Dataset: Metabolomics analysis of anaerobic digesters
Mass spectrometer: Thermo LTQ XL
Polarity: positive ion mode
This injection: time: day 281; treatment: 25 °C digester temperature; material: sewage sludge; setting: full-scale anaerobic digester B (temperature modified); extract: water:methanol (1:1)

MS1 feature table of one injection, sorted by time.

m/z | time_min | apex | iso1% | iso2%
197.955 | 17.43 | 1.0e4 | - | -
307.488 | 17.43 | 9.6e3 | - | -
287.117 | 17.45 | 8.5e4 | - | -
130.159 | 17.45 | 7.6e4 | - | -
81.988 | 17.45 | 4.5e4 | - | -
117.113 | 17.45 | 1.9e4 | - | -
59.059 | 17.46 | 1.4e4 | - | -
167.964 | 17.46 | 9.4e3 | - | -
105.042 | 17.48 | 2.6e4 | - | -
105.042 | 17.49 | 2.2e4 | - | -
200.019 | 17.50 | 1.8e4 | - | -
286.107 | 17.50 | 1.3e4 | - | -
330.336 | 17.50 | 1.1e4 | - | -
256.951 | 17.50 | 9.1e3 | - | -
114.091 | 17.52 | 2.1e4 | - | -
325.072 | 17.52 | 1.5e4 | - | -
243.287 | 17.52 | 1.2e4 | - | -
146.093 | 17.53 | 3.0e4 | - | -
83.060 | 17.55 | 1.1e4 | - | -
117.113 | 17.56 | 1.5e4 | - | -
141.005 | 17.59 | 1.6e4 | - | -
242.087 | 17.59 | 1.2e4 | - | -
204.141 | 17.59 | 1.2e4 | - | -
146.094 | 17.59 | 9.6e3 | - | -
88.075 | 17.61 | 7.1e4 | - | -
159.999 | 17.61 | 1.3e4 | - | -
317.989 | 17.61 | 9.8e3 | - | -
200.027 | 17.62 | 2.5e4 | - | -
65.019 | 17.62 | 1.4e4 | - | -
286.121 | 17.62 | 1.2e4 | - | -
200.015 | 17.62 | 8.9e3 | - | -
77.071 | 17.64 | 2.2e4 | - | -
306.263 | 17.64 | 9.9e3 | - | -
77.071 | 17.65 | 1.6e4 | - | -
268.103 | 17.65 | 1.4e4 | - | -
164.106 | 17.67 | 5.0e4 | - | -
164.116 | 17.67 | 2.0e4 | - | -
288.117 | 17.67 | 1.4e4 | - | -
286.106 | 17.67 | 1.2e4 | - | -
104.992 | 17.68 | 3.5e4 | - | -
200.018 | 17.68 | 2.0e4 | - | -
298.994 | 17.68 | 1.2e4 | - | -
330.336 | 17.68 | 8.9e3 | - | -
325.072 | 17.70 | 1.3e4 | - | -
181.028 | 17.73 | 4.4e5 | - | -
165.109 | 17.73 | 1.7e5 | - | -
124.086 | 17.73 | 1.0e4 | - | -
114.892 | 17.73 | 9.2e3 | - | -
164.107 | 17.74 | 4.2e4 | - | -
268.097 | 17.76 | 2.1e4 | - | -
104.107 | 17.76 | 1.3e4 | - | -
306.263 | 17.76 | 1.0e4 | - | -
165.109 | 17.77 | 1.5e5 | 8 | -
101.071 | 17.77 | 5.2e4 | - | -
261.130 | 17.77 | 1.2e4 | - | -
256.939 | 17.77 | 1.1e4 | - | -
202.019 | 17.77 | 1.0e4 | - | -
455.347 | 17.77 | 9.5e3 | - | -
204.995 | 17.79 | 2.1e4 | - | -
146.094 | 17.80 | 1.1e4 | - | -
256.952 | 17.80 | 9.4e3 | - | -
391.224 | 17.82 | 1.1e4 | - | -
191.022 | 17.82 | 9.3e3 | - | -
181.028 | 17.83 | 4.0e5 | - | -
114.091 | 17.83 | 1.6e4 | - | -
139.991 | 17.83 | 1.0e4 | - | -
82.026 | 17.85 | 8.9e3 | - | -
158.996 | 17.89 | 1.9e5 | - | -
98.975 | 17.89 | 2.0e4 | - | -
200.029 | 17.89 | 1.5e4 | - | -
199.001 | 17.89 | 9.8e3 | - | -
164.120 | 17.89 | 9.3e3 | - | -
358.368 | 17.91 | 9.2e3 | - | -
166.114 | 17.91 | 9.1e3 | - | -
112.895 | 17.92 | 2.9e4 | - | -
104.992 | 17.92 | 2.6e4 | - | -
183.047 | 17.92 | 1.4e4 | - | -
117.114 | 17.92 | 1.1e4 | - | -
268.103 | 17.92 | 1.1e4 | - | -
330.337 | 17.92 | 1.0e4 | - | -
243.287 | 17.94 | 1.1e4 | - | -
200.019 | 17.95 | 2.0e4 | - | -
98.975 | 17.97 | 1.9e4 | - | -
146.099 | 17.97 | 1.0e4 | - | -
326.066 | 18.00 | 1.9e4 | - | -
158.996 | 18.01 | 2.0e5 | - | -
181.028 | 18.03 | 4.2e5 | - | -
287.116 | 18.03 | 8.1e4 | - | -
105.042 | 18.04 | 2.0e4 | - | -
414.321 | 18.04 | 1.6e4 | - | -
286.108 | 18.04 | 1.1e4 | - | -
288.116 | 18.04 | 1.1e4 | - | -
98.975 | 18.05 | 1.3e4 | - | -
200.042 | 18.05 | 1.1e4 | - | -
568.331 | 18.05 | 1.1e4 | - | -
155.154 | 18.07 | 1.0e4 | - | -
202.019 | 18.07 | 8.9e3 | - | -
158.984 | 18.10 | 2.0e4 | - | -
200.027 | 18.11 | 1.8e4 | - | -
140.001 | 18.13 | 4.1e5 | - | -
200.018 | 18.13 | 1.5e4 | - | -
87.091 | 18.13 | 1.3e4 | - | -
288.117 | 18.13 | 1.3e4 | - | -
204.141 | 18.14 | 1.2e4 | - | -
164.099 | 18.19 | 1.2e4 | - | -
165.109 | 18.20 | 1.8e5 | - | -
213.934 | 18.20 | 1.3e4 | - | -
155.154 | 18.20 | 9.6e3 | - | -
287.116 | 18.22 | 8.1e4 | - | -
200.026 | 18.22 | 2.1e4 | - | -
243.287 | 18.22 | 1.7e4 | - | -
326.067 | 18.22 | 1.5e4 | - | -
98.975 | 18.22 | 1.5e4 | - | -
330.336 | 18.22 | 1.2e4 | - | -
474.973 | 18.22 | 9.1e3 | - | -
104.992 | 18.23 | 2.8e4 | - | -
524.305 | 18.23 | 1.3e4 | - | -
503.377 | 18.23 | 1.0e4 | - | -
217.104 | 18.25 | 9.1e3 | - | -
391.284 | 18.26 | 1.3e4 | - | -
306.264 | 18.26 | 9.3e3 | - | -
96.922 | 18.28 | 1.0e4 | - | -
168.123 | 18.28 | 9.7e3 | - | -
218.033 | 18.31 | 1.4e5 | - | -
105.042 | 18.32 | 2.2e4 | - | -
317.989 | 18.32 | 1.0e4 | - | -
81.987 | 18.34 | 3.8e4 | - | -
117.113 | 18.34 | 1.9e4 | - | -
158.985 | 18.34 | 1.6e4 | - | -
200.028 | 18.34 | 1.2e4 | - | -
165.050 | 18.34 | 1.1e4 | - | -
124.095 | 18.35 | 1.7e4 | - | -
165.116 | 18.35 | 1.1e4 | - | -
325.073 | 18.37 | 1.8e4 | - | -
164.103 | 18.37 | 1.5e4 | - | -
82.970 | 18.37 | 1.2e4 | - | -
65.019 | 18.37 | 1.2e4 | - | -
256.950 | 18.37 | 1.1e4 | - | -
378.321 | 18.37 | 1.0e4 | - | -
199.180 | 18.37 | 9.3e3 | - | -
140.001 | 18.38 | 3.9e5 | - | -
184.045 | 18.38 | 1.7e4 | - | -
155.154 | 18.38 | 9.0e3 | - | -
165.109 | 18.40 | 1.9e5 | - | -
220.020 | 18.40 | 8.9e3 | - | -
81.988 | 18.41 | 4.4e4 | - | -
124.087 | 18.41 | 9.4e3 | - | -
180.978 | 18.43 | 7.2e4 | - | -
87.091 | 18.43 | 1.3e4 | - | -
105.042 | 18.44 | 1.5e4 | - | -
326.068 | 18.44 | 1.4e4 | - | -
181.028 | 18.47 | 4.2e5 | - | -
286.106 | 18.47 | 1.3e4 | - | -
262.981 | 18.47 | 1.2e4 | - | -
150.094 | 18.49 | 1.2e4 | - | -
455.350 | 18.49 | 1.2e4 | - | -
112.896 | 18.50 | 2.2e4 | - | -
114.091 | 18.50 | 1.8e4 | - | -
164.104 | 18.50 | 1.8e4 | - | -
80.993 | 18.50 | 1.5e4 | - | -
286.120 | 18.50 | 1.2e4 | - | -
158.986 | 18.50 | 9.8e3 | - | -
98.975 | 18.52 | 1.7e4 | - | -
183.047 | 18.52 | 1.1e4 | - | -
164.120 | 18.52 | 1.1e4 | - | -
207.159 | 18.52 | 8.9e3 | - | -
261.130 | 18.53 | 1.2e4 | - | -
406.202 | 18.55 | 1.1e4 | - | -
140.001 | 18.56 | 3.8e5 | 3 | -
104.992 | 18.56 | 2.1e4 | - | -
104.107 | 18.56 | 1.8e4 | - | -
325.072 | 18.56 | 1.6e4 | - | -
66.149 | 18.56 | 1.1e4 | - | -
146.099 | 18.56 | 9.3e3 | - | -
200.018 | 18.58 | 1.7e4 | - | -
524.305 | 18.58 | 9.9e3 | - | -
458.349 | 18.59 | 2.0e4 | - | -
105.042 | 18.59 | 1.0e4 | - | -
256.939 | 18.61 | 1.0e4 | - | -
220.021 | 18.61 | 9.3e3 | - | -
158.996 | 18.62 | 1.4e5 | - | -
98.975 | 18.62 | 1.7e4 | - | -
146.094 | 18.62 | 1.6e4 | - | -
325.073 | 18.64 | 1.6e4 | - | -
117.113 | 18.64 | 1.5e4 | - | -
551.354 | 18.64 | 1.1e4 | - | -
166.113 | 18.64 | 1.1e4 | - | -
87.091 | 18.64 | 1.1e4 | - | -
287.117 | 18.67 | 8.3e4 | 15 | 11
112.895 | 18.67 | 2.4e4 | - | -
165.109 | 18.68 | 2.0e5 | - | -
198.950 | 18.68 | 9.8e3 | - | -
96.921 | 18.70 | 1.7e4 | - | -
98.965 | 18.70 | 9.3e3 | - | -
164.116 | 18.71 | 2.1e4 | - | -
218.943 | 18.73 | 9.9e3 | - | -
164.106 | 18.74 | 4.5e4 | - | -
164.080 | 18.74 | 1.2e4 | - | -
200.028 | 18.74 | 9.4e3 | - | -
114.091 | 18.75 | 2.0e4 | - | -
183.061 | 18.75 | 9.7e3 | - | -
140.001 | 18.77 | 3.5e5 | - | -
83.060 | 18.77 | 1.1e4 | - | -
411.321 | 18.77 | 1.0e4 | - | -
508.331 | 18.77 | 9.9e3 | - | -
114.893 | 18.77 | 9.0e3 | - | -
377.006 | 18.80 | 9.3e3 | - | -
178.125 | 18.81 | 2.4e4 | - | -
146.094 | 18.83 | 1.7e4 | - | -
98.975 | 18.83 | 1.6e4 | - | -
165.109 | 18.84 | 1.8e5 | 7 | -
480.280 | 18.84 | 1.3e4 | - | -
60.044 | 18.86 | 1.4e4 | - | -
158.985 | 18.90 | 1.4e4 | - | -
87.091 | 18.92 | 1.1e4 | - | -
114.091 | 18.93 | 1.9e4 | - | -
306.264 | 18.93 | 1.2e4 | - | -
286.105 | 18.93 | 1.1e4 | - | -
96.921 | 18.93 | 1.1e4 | - | -
302.305 | 18.93 | 9.5e3 | - | -
325.073 | 18.95 | 1.6e4 | - | -
455.347 | 18.95 | 1.2e4 | - | -
219.037 | 18.95 | 1.0e4 | - | -
286.107 | 18.95 | 9.9e3 | - | -
140.001 | 18.96 | 3.3e5 | - | -
164.106 | 18.96 | 4.6e4 | - | -
104.992 | 18.96 | 2.3e4 | - | -
117.113 | 18.96 | 2.1e4 | - | -
268.102 | 18.96 | 1.2e4 | - | -
164.102 | 18.99 | 1.8e4 | - | -
197.960 | 18.99 | 1.0e4 | - | -
200.042 | 19.01 | 9.9e3 | - | -
165.116 | 19.01 | 9.7e3 | - | -
286.119 | 19.04 | 3.3e4 | - | -
200.026 | 19.04 | 3.2e4 | - | -
524.305 | 19.04 | 9.5e3 | - | -
98.975 | 19.05 | 1.4e4 | - | -
202.027 | 19.07 | 9.4e3 | - | -
287.116 | 19.08 | 1.0e5 | - | -
268.102 | 19.08 | 1.1e4 | - | -
305.157 | 19.08 | 1.0e4 | - | -
109.076 | 19.08 | 1.0e4 | - | -
140.001 | 19.10 | 3.1e5 | - | -
165.109 | 19.11 | 1.7e5 | - | -
326.066 | 19.11 | 1.2e4 | - | -
178.125 | 19.13 | 2.0e4 | - | -
181.028 | 19.14 | 3.6e5 | - | -
158.996 | 19.16 | 1.1e5 | - | -
166.114 | 19.17 | 1.0e4 | - | -
458.347 | 19.19 | 2.8e4 | - | -
105.042 | 19.19 | 1.8e4 | - | -
358.367 | 19.20 | 1.2e4 | - | -
124.095 | 19.23 | 1.4e4 | - | -
141.005 | 19.23 | 1.1e4 | - | -
164.079 | 19.23 | 8.9e3 | - | -
242.087 | 19.25 | 1.4e4 | - | -
480.280 | 19.25 | 1.1e4 | - | -
139.991 | 19.25 | 9.3e3 | - | -
524.305 | 19.26 | 1.0e4 | - | -
200.018 | 19.28 | 1.4e4 | - | -
158.984 | 19.29 | 1.2e4 | - | -
140.001 | 19.31 | 2.8e5 | - | -
325.072 | 19.31 | 1.7e4 | - | -
330.336 | 19.31 | 1.2e4 | - | -
164.140 | 19.31 | 1.1e4 | - | -
273.167 | 19.31 | 9.4e3 | - | -
164.103 | 19.32 | 2.0e4 | - | -
112.895 | 19.32 | 1.7e4 | - | -
60.057 | 19.32 | 1.2e4 | - | -
411.321 | 19.32 | 1.1e4 | - | -
551.355 | 19.32 | 9.1e3 | - | -
64.015 | 19.34 | 4.7e5 | 2 | -
268.097 | 19.35 | 2.5e4 | - | -
114.892 | 19.35 | 1.2e4 | - | -
326.066 | 19.37 | 1.3e4 | - | -
286.121 | 19.38 | 1.4e4 | - | -
96.921 | 19.40 | 1.4e4 | - | -
164.080 | 19.40 | 1.2e4 | - | -
164.140 | 19.40 | 1.2e4 | - | -
104.992 | 19.41 | 2.2e4 | - | -
268.103 | 19.41 | 1.4e4 | - | -
181.028 | 19.43 | 3.2e5 | - | -
140.001 | 19.43 | 2.8e5 | - | -
165.109 | 19.43 | 1.9e5 | - | -
104.107 | 19.43 | 1.6e4 | - | -
164.117 | 19.44 | 1.4e4 | - | -
98.975 | 19.44 | 1.2e4 | - | -
64.015 | 19.46 | 4.6e5 | - | -
158.985 | 19.46 | 1.1e4 | - | -
164.114 | 19.49 | 4.0e4 | - | -
338.967 | 19.50 | 1.7e4 | - | -
112.896 | 19.52 | 2.3e4 | - | -
455.348 | 19.52 | 1.4e4 | - | -
120.966 | 19.53 | 5.3e4 | - | -
146.094 | 19.53 | 1.6e4 | - | -
242.087 | 19.53 | 1.5e4 | - | -
183.047 | 19.53 | 1.3e4 | - | -
302.305 | 19.53 | 1.0e4 | - | -
288.117 | 19.53 | 9.4e3 | - | -
166.114 | 19.55 | 1.5e4 | - | -
326.067 | 19.56 | 1.3e4 | - | -
61.047 | 19.58 | 1.1e4 | - | -
524.305 | 19.58 | 9.6e3 | - | -
200.027 | 19.59 | 1.2e4 | - | -
83.060 | 19.59 | 1.1e4 | - | -
237.979 | 19.59 | 1.1e4 | - | -
200.019 | 19.61 | 1.6e4 | - | -
165.109 | 19.62 | 1.8e5 | - | -
286.107 | 19.62 | 1.4e4 | - | -
391.284 | 19.70 | 1.3e4 | - | -
150.094 | 19.70 | 1.3e4 | - | -
98.975 | 19.70 | 1.1e4 | - | -
406.202 | 19.70 | 9.3e3 | - | -
164.103 | 19.72 | 2.1e4 | - | -
268.097 | 19.72 | 1.9e4 | - | -
213.934 | 19.72 | 1.2e4 | - | -
140.001 | 19.74 | 2.9e5 | - | -
325.073 | 19.74 | 1.7e4 | - | -
165.109 | 19.75 | 1.9e5 | - | -
364.091 | 19.75 | 1.8e4 | - | -
155.154 | 19.75 | 1.1e4 | - | -
83.060 | 19.75 | 1.0e4 | - | -
59.061 | 19.77 | 2.8e4 | - | -
104.992 | 19.77 | 2.0e4 | - | -
199.180 | 19.78 | 1.0e4 | - | -
146.095 | 19.78 | 1.0e4 | - | -
198.950 | 19.80 | 9.0e3 | - | -
64.015 | 19.83 | 4.1e5 | - | -
104.107 | 19.86 | 1.4e4 | - | -
204.016 | 19.87 | 1.6e4 | - | -
261.130 | 19.87 | 1.1e4 | - | -
316.002 | 19.87 | 9.1e3 | - | -
165.109 | 19.90 | 1.9e5 | - | -
200.028 | 19.90 | 9.6e3 | - | -
164.116 | 19.92 | 2.1e4 | - | -
117.113 | 19.92 | 1.0e4 | - | -
98.975 | 19.93 | 1.1e4 | - | -
64.015 | 19.95 | 4.2e5 | - | -
165.109 | 19.96 | 2.2e5 | - | -
288.117 | 19.98 | 1.3e4 | - | -
105.042 | 19.99 | 2.0e4 | - | -
146.099 | 19.99 | 1.2e4 | - | -
139.991 | 19.99 | 9.2e3 | - | -
104.992 | 20.02 | 2.4e4 | - | -
146.980 | 20.02 | 1.4e4 | - | -
358.367 | 20.02 | 1.1e4 | - | -
151.096 | 20.02 | 1.1e4 | - | -
503.376 | 20.04 | 1.1e4 | - | -
289.112 | 20.04 | 9.4e3 | - | -
112.896 | 20.07 | 2.1e4 | - | -
165.109 | 20.08 | 2.1e5 | - | -
192.141 | 20.08 | 5.1e4 | - | -
222.005 | 20.08 | 1.6e4 | - | -
325.073 | 20.08 | 1.5e4 | - | -
326.066 | 20.08 | 1.2e4 | - | -
262.981 | 20.08 | 1.1e4 | - | -
158.996 | 20.10 | 8.2e4 | - | -
204.141 | 20.10 | 1.3e4 | - | -
568.331 | 20.10 | 9.1e3 | - | -
158.985 | 20.11 | 1.4e4 | - | -
200.019 | 20.14 | 1.0e4 | - | -
140.001 | 20.16 | 2.5e5 | - | -
81.987 | 20.16 | 3.1e4 | - | -
112.895 | 20.16 | 2.7e4 | - | -
164.117 | 20.17 | 1.9e4 | - | -
524.305 | 20.22 | 9.2e3 | - | -
114.091 | 20.23 | 1.7e4 | - | -
124.095 | 20.23 | 1.5e4 | - | -
384.082 | 20.23 | 1.1e4 | - | -
140.001 | 20.25 | 1.4e5 | - | -
268.097 | 20.25 | 2.4e4 | - | -
114.091 | 20.25 | 2.3e4 | - | -
183.047 | 20.25 | 2.0e4 | - | -
146.094 | 20.25 | 1.4e4 | - | -
398.002 | 20.25 | 1.1e4 | - | -
590.425 | 20.25 | 1.0e4 | - | -
165.109 | 20.26 | 2.1e5 | - | -
287.117 | 20.26 | 1.2e5 | - | -
81.987 | 20.29 | 3.0e4 | - | -
150.094 | 20.31 | 1.0e4 | - | -
146.093 | 20.32 | 2.2e4 | - | -
242.087 | 20.32 | 1.0e4 | - | -
64.015 | 20.34 | 4.7e5 | - | -
138.938 | 20.34 | 1.4e4 | - | -
98.975 | 20.34 | 1.2e4 | - | -
83.060 | 20.34 | 1.0e4 | - | -
164.096 | 20.35 | 9.4e3 | - | -
178.125 | 20.40 | 2.2e4 | - | -
64.015 | 20.41 | 3.7e5 | - | -
59.059 | 20.41 | 3.0e4 | - | -
286.120 | 20.41 | 1.5e4 | - | -
165.115 | 20.41 | 1.1e4 | - | -
104.107 | 20.44 | 1.2e4 | - | -
151.096 | 20.44 | 1.2e4 | - | -
289.113 | 20.44 | 9.7e3 | - | -
463.306 | 20.46 | 9.4e3 | - | -
104.992 | 20.47 | 1.9e4 | - | -
243.287 | 20.47 | 1.0e4 | - | -
98.975 | 20.49 | 9.9e3 | - | -
200.027 | 20.49 | 8.9e3 | - | -
